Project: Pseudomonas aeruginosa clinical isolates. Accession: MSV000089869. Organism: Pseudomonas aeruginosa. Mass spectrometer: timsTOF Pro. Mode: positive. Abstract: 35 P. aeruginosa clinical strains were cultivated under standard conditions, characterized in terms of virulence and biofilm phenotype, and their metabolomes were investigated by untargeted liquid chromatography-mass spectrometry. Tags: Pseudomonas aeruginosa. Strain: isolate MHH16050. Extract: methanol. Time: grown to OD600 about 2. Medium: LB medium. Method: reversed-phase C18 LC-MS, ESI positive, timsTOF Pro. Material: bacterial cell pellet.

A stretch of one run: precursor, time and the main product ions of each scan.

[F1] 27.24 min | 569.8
91.5 <32>; 158.9 <27>; 226.7 <100>; 227.7 <7>; 363.1 <4>; 569.4 <4>

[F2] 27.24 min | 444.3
59.8 <10>; 63.7 <6>; 82.6 <4>; 102.5 <5>; 105.4 <4>; 118.3 <6>; 130.2 <6>; 170.0 <7>
174.0 <6>; 182.5 <7>; 183.0 <5>; 198.9 <4>; 216.9 <5>; 279.9 <4>; 284.0 <6>; 403.8 <5>
444.2 <5>; 444.3 <100>

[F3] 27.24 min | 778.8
91.5 <79>; 152.1 <6>; 155.1 <6>; 157.0 <6>; 159.0 <10>; 159.1 <6>; 178.9 <5>; 179.9 <5>
226.7 <100>; 230.9 <5>; 292.7 <6>; 294.8 <13>; 309.1 <5>; 363.1 <22>; 431.7 <10>; 776.4 <6>
776.4 <5>; 778.7 <14>

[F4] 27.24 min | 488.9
81.6 <24>; 108.4 <5>; 146.1 <5>; 156.1 <6>; 158.9 <7>; 165.1 <9>; 166.1 <6>; 192.9 <15>
193.9 <24>; 204.9 <6>; 209.9 <7>; 216.7 <5>; 222.9 <6>; 316.0 <6>; 420.0 <6>; 487.0 <8>
488.9 <100>; 488.9 <11>

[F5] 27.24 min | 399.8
81.6 <22>; 91.5 <7>; 95.5 <9>; 101.5 <6>; 134.2 <8>; 150.1 <6>; 151.1 <8>; 164.1 <7>
194.9 <4>; 223.7 <4>; 226.7 <8>; 297.0 <5>; 299.0 <6>; 316.0 <4>; 342.2 <5>; 377.6 <6>
399.7 <5>; 399.8 <100>

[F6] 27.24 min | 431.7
59.8 <4>; 91.5 <95>; 101.5 <8>; 158.9 <100>; 226.7 <53>; 430.1 <12>

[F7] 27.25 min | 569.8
91.5 <34>; 159.0 <14>; 226.7 <100>; 227.7 <6>; 569.4 <7>

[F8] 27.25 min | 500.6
91.5 <68>; 101.5 <3>; 157.0 <3>; 158.9 <76>; 226.7 <100>

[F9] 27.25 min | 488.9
81.6 <13>; 91.5 <6>; 94.5 <5>; 106.4 <5>; 121.3 <5>; 149.2 <5>; 159.0 <13>; 165.1 <22>
174.0 <5>; 180.0 <5>; 193.9 <12>; 199.9 <5>; 209.9 <5>; 216.8 <6>; 226.7 <7>; 281.8 <5>
475.7 <5>; 488.9 <100>

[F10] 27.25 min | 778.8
91.5 <43>; 158.9 <22>; 165.9 <5>; 166.1 <5>; 178.9 <5>; 193.0 <6>; 226.7 <100>; 227.7 <4>
237.9 <4>; 257.8 <4>; 287.9 <4>; 294.8 <7>; 363.1 <13>; 551.1 <4>; 569.8 <4>; 776.6 <12>
778.6 <9>; 778.7 <11>

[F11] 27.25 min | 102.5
46.9 <1>; 58.8 <15>; 59.8 <17>; 60.8 <2>; 60.8 <1>; 72.7 <7>; 74.7 <31>; 75.7 <1>
102.5 <100>

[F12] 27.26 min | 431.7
91.5 <100>; 101.5 <12>; 158.9 <66>; 226.7 <35>; 430.1 <17>

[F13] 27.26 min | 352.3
81.5 <5>; 81.6 <100>; 91.5 <14>; 94.5 <30>; 95.5 <4>; 101.5 <5>; 111.3 <4>; 150.1 <16>
151.1 <5>; 158.9 <6>; 165.1 <7>; 179.0 <4>; 193.9 <54>; 206.9 <4>; 209.9 <7>; 220.9 <4>
233.9 <5>; 276.9 <4>

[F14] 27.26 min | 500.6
91.5 <100>; 158.9 <65>; 160.9 <4>; 181.0 <3>; 226.7 <91>; 227.7 <9>; 294.8 <3>

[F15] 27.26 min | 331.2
60.8 <6>; 73.7 <11>; 99.4 <6>; 118.3 <7>; 137.2 <6>; 145.2 <9>; 157.1 <12>; 158.1 <6>
171.0 <10>; 184.0 <5>; 188.9 <7>; 197.9 <7>; 204.9 <7>; 237.9 <8>; 274.9 <6>; 284.9 <5>
303.1 <7>; 331.2 <100>

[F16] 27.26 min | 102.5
58.8 <21>; 59.8 <19>; 60.8 <3>; 72.7 <6>; 73.7 <2>; 74.7 <33>; 102.5 <100>

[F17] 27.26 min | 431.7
91.5 <100>; 101.5 <8>; 159.0 <93>; 226.7 <45>; 430.1 <16>; 432.1 <5>

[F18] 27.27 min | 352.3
70.7 <5>; 81.5 <6>; 81.6 <100>; 91.5 <11>; 94.5 <15>; 106.4 <9>; 108.4 <18>; 111.3 <5>
130.2 <7>; 136.2 <7>; 150.1 <36>; 165.1 <6>; 181.0 <6>; 193.9 <68>; 209.9 <18>; 250.9 <5>
268.9 <5>; 292.0 <5>

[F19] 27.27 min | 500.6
91.5 <55>; 159.0 <65>; 224.7 <3>; 226.7 <100>

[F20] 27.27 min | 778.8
84.6 <6>; 91.5 <100>; 92.5 <5>; 119.2 <5>; 157.0 <12>; 158.0 <5>; 158.9 <19>; 178.9 <5>
211.9 <5>; 226.7 <92>; 265.9 <6>; 267.9 <5>; 292.7 <7>; 363.1 <18>; 518.4 <5>; 776.4 <5>
776.6 <8>; 778.7 <7>

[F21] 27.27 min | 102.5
58.8 <1>; 58.8 <22>; 59.8 <15>; 60.8 <1>; 60.8 <1>; 60.8 <5>; 72.7 <9>; 73.7 <1>
74.7 <31>; 75.7 <1>; 100.9 <1>; 102.5 <100>

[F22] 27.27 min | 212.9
77.6 <6>; 115.3 <6>; 118.3 <7>; 120.3 <5>; 128.2 <5>; 130.2 <6>; 142.2 <10>; 144.1 <12>
145.2 <5>; 153.1 <7>; 155.1 <6>; 156.1 <6>; 169.0 <100>; 170.0 <36>; 171.0 <14>; 197.9 <34>
198.9 <9>; 212.9 <89>

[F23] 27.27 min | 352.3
81.6 <100>; 91.5 <10>; 94.5 <18>; 95.5 <9>; 108.4 <13>; 122.3 <18>; 136.2 <12>; 149.0 <14>
150.1 <18>; 165.1 <18>; 181.0 <12>; 193.4 <11>; 193.9 <49>; 194.9 <17>; 208.9 <10>; 209.9 <18>
283.9 <9>; 293.0 <16>

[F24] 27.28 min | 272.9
58.8 <5>; 59.8 <4>; 59.8 <4>; 122.2 <6>; 132.1 <3>; 147.1 <4>; 159.1 <11>; 163.0 <5>
165.0 <5>; 172.0 <6>; 172.9 <8>; 179.5 <6>; 218.8 <5>; 272.8 <3>; 272.9 <4>; 272.9 <3>
272.9 <100>

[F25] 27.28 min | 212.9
93.5 <4>; 106.4 <3>; 117.3 <2>; 118.3 <3>; 128.2 <2>; 129.2 <2>; 135.2 <2>; 144.1 <4>
144.2 <5>; 145.1 <3>; 155.0 <2>; 155.1 <3>; 168.0 <3>; 169.0 <29>; 170.0 <29>; 197.9 <21>
198.9 <5>; 212.9 <100>

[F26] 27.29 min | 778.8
91.5 <65>; 157.1 <4>; 159.0 <18>; 164.9 <4>; 175.0 <7>; 178.9 <14>; 186.0 <4>; 226.7 <100>
294.8 <5>; 363.1 <8>; 364.1 <5>; 431.7 <21>; 589.8 <5>; 755.8 <4>; 776.6 <5>; 776.9 <6>
776.9 <12>; 778.7 <11>

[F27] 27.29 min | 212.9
55.8 <3>; 115.3 <7>; 117.3 <4>; 118.3 <6>; 129.2 <3>; 142.1 <4>; 142.2 <7>; 144.1 <4>
144.2 <7>; 145.1 <3>; 153.1 <4>; 169.0 <51>; 170.0 <31>; 171.0 <11>; 195.0 <4>; 195.9 <3>
197.9 <43>; 212.9 <100>

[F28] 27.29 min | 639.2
57.8 <5>; 91.5 <46>; 158.9 <15>; 186.0 <4>; 188.0 <3>; 226.7 <100>; 294.8 <4>; 636.9 <4>
638.9 <10>

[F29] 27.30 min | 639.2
91.5 <63>; 155.1 <3>; 157.0 <4>; 159.0 <19>; 174.0 <3>; 226.7 <100>; 227.7 <4>; 266.9 <3>
292.7 <4>; 294.8 <5>; 294.8 <3>; 328.1 <4>; 638.9 <12>; 639.2 <3>

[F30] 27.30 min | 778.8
91.5 <49>; 92.5 <4>; 121.3 <4>; 157.0 <8>; 158.9 <15>; 178.9 <15>; 179.9 <3>; 188.0 <4>
209.9 <4>; 213.9 <4>; 226.7 <100>; 294.8 <7>; 297.8 <5>; 361.1 <4>; 363.1 <19>; 431.7 <9>
500.6 <4>; 778.7 <6>

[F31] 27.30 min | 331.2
109.4 <6>; 118.3 <7>; 157.0 <5>; 158.1 <8>; 170.0 <6>; 171.0 <6>; 176.0 <6>; 181.9 <6>
184.0 <10>; 193.9 <6>; 201.0 <8>; 237.9 <6>; 243.9 <6>; 245.9 <7>; 283.0 <6>; 301.0 <6>
316.1 <6>; 331.2 <100>

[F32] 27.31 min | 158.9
58.8 <5>; 65.7 <9>; 71.7 <5>; 85.6 <4>; 91.5 <100>; 92.4 <10>; 95.5 <7>; 114.4 <6>
130.2 <18>; 142.1 <7>; 143.2 <8>; 156.1 <5>; 159.1 <7>; 159.2 <6>

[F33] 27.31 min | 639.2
91.5 <54>; 158.9 <30>; 226.7 <100>; 227.7 <5>; 294.8 <5>; 320.1 <4>; 363.1 <3>; 636.9 <3>
638.8 <7>; 638.9 <19>

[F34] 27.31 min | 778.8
91.5 <89>; 121.2 <5>; 157.0 <8>; 159.0 <8>; 179.9 <5>; 226.7 <100>; 294.8 <10>; 315.0 <5>
323.6 <7>; 363.1 <28>; 392.4 <5>; 406.6 <5>; 431.7 <5>; 449.4 <7>; 706.4 <5>; 776.6 <5>
778.6 <5>; 778.7 <12>

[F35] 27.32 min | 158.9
65.7 <10>; 91.5 <100>; 95.5 <3>; 157.1 <4>

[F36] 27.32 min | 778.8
91.5 <100>; 159.0 <37>; 164.9 <7>; 174.0 <6>; 188.9 <6>; 224.7 <10>; 226.7 <97>; 227.7 <12>
231.9 <5>; 242.9 <5>; 292.7 <9>; 294.8 <10>; 354.3 <5>; 363.1 <25>; 431.7 <8>; 432.7 <6>
442.2 <5>; 778.7 <6>

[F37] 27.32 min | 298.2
57.8 <3>; 58.8 <2>; 65.7 <3>; 71.7 <3>; 72.7 <3>; 74.7 <15>; 86.5 <4>; 91.5 <3>
109.4 <3>; 158.9 <2>; 161.0 <2>; 162.0 <7>; 166.0 <3>; 228.9 <2>; 266.9 <2>; 282.1 <3>
298.0 <4>; 298.2 <100>

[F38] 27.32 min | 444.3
91.5 <7>; 101.5 <8>; 158.1 <4>; 158.9 <5>; 174.0 <5>; 175.0 <4>; 181.0 <4>; 198.8 <5>
207.9 <2>; 226.7 <3>; 231.9 <4>; 270.9 <3>; 271.0 <2>; 274.9 <3>; 315.1 <5>; 355.3 <2>
444.2 <3>; 444.3 <100>

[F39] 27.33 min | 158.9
65.7 <7>; 81.6 <3>; 91.5 <100>; 115.3 <3>; 117.3 <3>; 124.3 <3>; 130.2 <5>; 143.2 <3>

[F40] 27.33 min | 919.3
91.5 <100>; 99.4 <8>; 100.5 <5>; 133.1 <5>; 158.9 <32>; 162.0 <7>; 226.7 <51>; 233.8 <6>
245.9 <5>; 294.8 <6>; 363.1 <25>; 431.7 <15>; 498.6 <6>; 500.6 <8>; 569.8 <5>; 664.7 <7>
883.3 <5>; 919.1 <10>

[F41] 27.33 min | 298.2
57.8 <4>; 67.7 <6>; 72.7 <7>; 74.7 <18>; 75.7 <4>; 81.6 <8>; 91.5 <3>; 95.5 <6>
116.3 <5>; 161.0 <3>; 172.0 <11>; 220.8 <5>; 231.8 <4>; 240.0 <6>; 258.9 <5>; 271.9 <6>
279.0 <5>; 298.2 <100>

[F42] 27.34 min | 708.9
91.5 <38>; 159.0 <14>; 226.7 <100>; 294.8 <6>; 363.1 <6>; 706.6 <4>; 708.7 <8>

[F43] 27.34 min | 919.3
75.7 <5>; 91.5 <100>; 101.5 <5>; 133.1 <5>; 157.0 <5>; 158.9 <5>; 158.9 <18>; 226.7 <76>
227.7 <7>; 294.8 <18>; 298.8 <5>; 355.0 <4>; 363.1 <24>; 367.2 <5>; 431.7 <18>; 498.6 <5>
500.6 <12>; 569.8 <5>

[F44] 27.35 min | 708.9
59.8 <6>; 91.5 <74>; 159.0 <15>; 174.0 <5>; 226.7 <100>; 227.7 <13>; 294.8 <10>; 297.8 <3>
339.2 <3>; 363.1 <15>; 431.7 <5>; 706.6 <3>; 708.6 <5>; 708.7 <14>

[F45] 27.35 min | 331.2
59.8 <5>; 77.6 <7>; 99.4 <9>; 115.3 <5>; 147.1 <7>; 157.1 <6>; 169.0 <6>; 171.0 <12>
184.0 <10>; 195.9 <5>; 228.9 <6>; 299.0 <7>; 314.3 <7>; 315.1 <7>; 315.4 <7>; 316.1 <7>
331.1 <6>; 331.2 <100>

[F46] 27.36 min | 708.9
45.9 <5>; 91.5 <50>; 157.0 <5>; 159.0 <12>; 162.0 <3>; 164.9 <3>; 176.0 <4>; 226.7 <100>
292.7 <7>; 294.8 <8>; 363.1 <10>; 431.7 <3>; 706.6 <3>; 708.7 <10>

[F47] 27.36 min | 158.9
51.8 <5>; 58.8 <7>; 65.7 <21>; 71.7 <6>; 91.5 <100>; 95.5 <6>; 102.5 <4>; 104.3 <4>
114.4 <4>; 115.3 <8>; 116.3 <5>; 128.2 <6>; 131.2 <4>; 143.2 <3>; 159.1 <11>

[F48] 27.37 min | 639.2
80.6 <4>; 83.6 <4>; 91.5 <70>; 91.5 <4>; 95.5 <5>; 138.3 <6>; 143.0 <4>; 157.0 <24>
158.9 <21>; 172.0 <7>; 224.7 <25>; 225.0 <4>; 226.7 <100>; 292.7 <24>; 294.8 <8>; 365.5 <6>
468.7 <4>; 638.9 <18>

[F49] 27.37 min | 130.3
46.9 <24>; 57.8 <4>; 72.7 <3>; 86.6 <3>; 88.6 <100>; 89.6 <8>; 91.0 <6>; 130.3 <57>

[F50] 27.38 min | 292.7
91.5 <100>; 157.0 <70>; 159.0 <19>

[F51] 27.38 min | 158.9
65.7 <21>; 91.5 <100>; 159.1 <3>

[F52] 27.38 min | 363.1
91.5 <100>; 159.0 <44>; 226.7 <11>

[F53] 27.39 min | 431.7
91.5 <100>; 157.0 <3>; 158.9 <76>; 226.7 <47>

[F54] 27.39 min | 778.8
91.5 <67>; 157.0 <12>; 158.9 <21>; 224.7 <5>; 226.7 <100>; 227.7 <3>; 292.7 <10>; 294.8 <8>
363.1 <14>; 431.7 <8>

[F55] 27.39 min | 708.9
91.5 <57>; 157.0 <7>; 158.9 <19>; 226.7 <100>; 292.7 <5>; 294.8 <6>; 363.1 <8>; 431.7 <5>

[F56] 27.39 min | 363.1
91.5 <100>; 92.4 <5>; 159.0 <47>; 226.7 <17>

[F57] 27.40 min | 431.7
91.5 <100>; 159.0 <71>; 226.7 <33>

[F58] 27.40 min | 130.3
46.9 <4>; 60.8 <4>; 74.7 <4>; 86.6 <3>; 86.6 <8>; 87.6 <4>; 88.6 <100>; 89.6 <8>
90.5 <4>; 95.4 <3>; 117.2 <3>; 130.3 <57>

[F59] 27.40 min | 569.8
91.5 <49>; 157.0 <3>; 158.9 <29>; 226.7 <100>; 227.7 <7>; 292.7 <4>; 363.1 <3>

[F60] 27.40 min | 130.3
46.9 <18>; 62.7 <4>; 86.6 <7>; 88.6 <100>; 89.6 <6>; 130.3 <58>

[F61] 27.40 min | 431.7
91.5 <100>; 157.0 <4>; 158.9 <82>; 226.7 <45>

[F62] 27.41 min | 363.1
91.5 <100>; 158.9 <35>; 226.7 <12>

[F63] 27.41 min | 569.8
91.5 <60>; 157.0 <4>; 158.9 <25>; 226.7 <100>; 227.7 <5>; 288.7 <4>; 292.7 <3>

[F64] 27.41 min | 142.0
56.7 <15>; 57.7 <100>; 58.7 <4>; 60.8 <4>; 73.6 <12>; 88.4 <3>; 97.4 <5>; 98.4 <62>
100.4 <3>; 101.3 <9>; 114.3 <10>; 119.2 <5>; 127.2 <4>; 128.1 <5>; 129.1 <18>; 129.1 <4>
130.1 <4>; 142.2 <4>

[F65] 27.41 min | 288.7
57.7 <4>; 65.7 <6>; 70.7 <27>; 85.5 <5>; 91.4 <8>; 91.5 <100>; 116.3 <5>; 128.2 <7>
149.1 <7>; 151.0 <6>; 159.0 <7>; 164.9 <7>; 186.0 <7>; 216.8 <5>; 217.8 <6>; 220.7 <8>
228.6 <7>; 229.8 <7>

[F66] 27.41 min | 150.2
53.8 <5>; 66.7 <6>; 67.7 <4>; 71.6 <4>; 77.6 <5>; 79.6 <8>; 87.5 <6>; 93.5 <8>
97.4 <4>; 107.4 <4>; 110.3 <8>; 118.3 <6>; 120.3 <5>; 122.3 <10>; 134.2 <27>; 134.9 <2>
135.2 <34>; 150.2 <100>

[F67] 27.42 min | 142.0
56.7 <19>; 56.7 <3>; 57.7 <100>; 60.7 <4>; 68.6 <4>; 73.6 <13>; 75.6 <4>; 98.4 <92>
99.4 <4>; 101.3 <16>; 114.3 <8>; 119.2 <4>; 128.1 <4>; 129.1 <19>; 129.1 <5>

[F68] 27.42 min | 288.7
59.8 <14>; 83.6 <16>; 85.5 <28>; 86.6 <29>; 91.5 <100>; 110.4 <38>; 111.2 <14>; 116.3 <11>
143.9 <18>; 146.1 <19>; 163.9 <12>; 167.0 <12>; 188.7 <14>; 188.9 <14>; 200.7 <13>; 228.6 <13>
266.6 <16>; 289.0 <11>

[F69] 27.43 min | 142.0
56.7 <12>; 56.7 <4>; 57.7 <89>; 60.7 <4>; 68.6 <9>; 73.6 <13>; 85.5 <6>; 85.5 <6>
98.4 <100>; 99.4 <5>; 101.3 <10>; 109.3 <6>; 114.3 <8>; 119.2 <5>; 127.2 <3>; 128.1 <3>
129.1 <25>; 129.1 <5>

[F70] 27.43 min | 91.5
50.3 <12>; 55.3 <8>; 56.7 <9>; 58.7 <100>; 60.7 <19>; 69.2 <9>; 70.7 <7>; 72.6 <7>
79.6 <65>; 84.0 <12>; 84.5 <32>; 85.0 <8>; 85.5 <8>; 86.5 <8>; 87.0 <10>; 88.0 <7>
88.0 <12>; 88.5 <14>

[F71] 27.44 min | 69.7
56.7 <100>; 57.7 <4>; 58.7 <16>; 67.2 <17>

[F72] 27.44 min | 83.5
56.7 <66>; 58.3 <19>; 58.7 <15>; 67.2 <44>; 69.2 <14>; 69.7 <36>; 71.2 <18>; 71.6 <14>
72.1 <54>; 73.6 <14>; 76.1 <14>; 77.1 <100>; 77.6 <14>; 78.6 <44>; 83.5 <59>

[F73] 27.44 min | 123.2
54.7 <5>; 56.7 <63>; 66.7 <4>; 70.7 <6>; 73.6 <19>; 81.5 <5>; 82.5 <59>; 100.4 <43>
101.3 <10>; 106.4 <4>; 110.3 <100>; 111.3 <6>; 116.2 <5>; 123.3 <6>; 123.3 <5>

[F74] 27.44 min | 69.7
55.7 <7>; 56.7 <100>; 57.7 <4>; 58.3 <6>; 58.7 <16>; 66.7 <4>; 67.2 <26>; 69.7 <4>
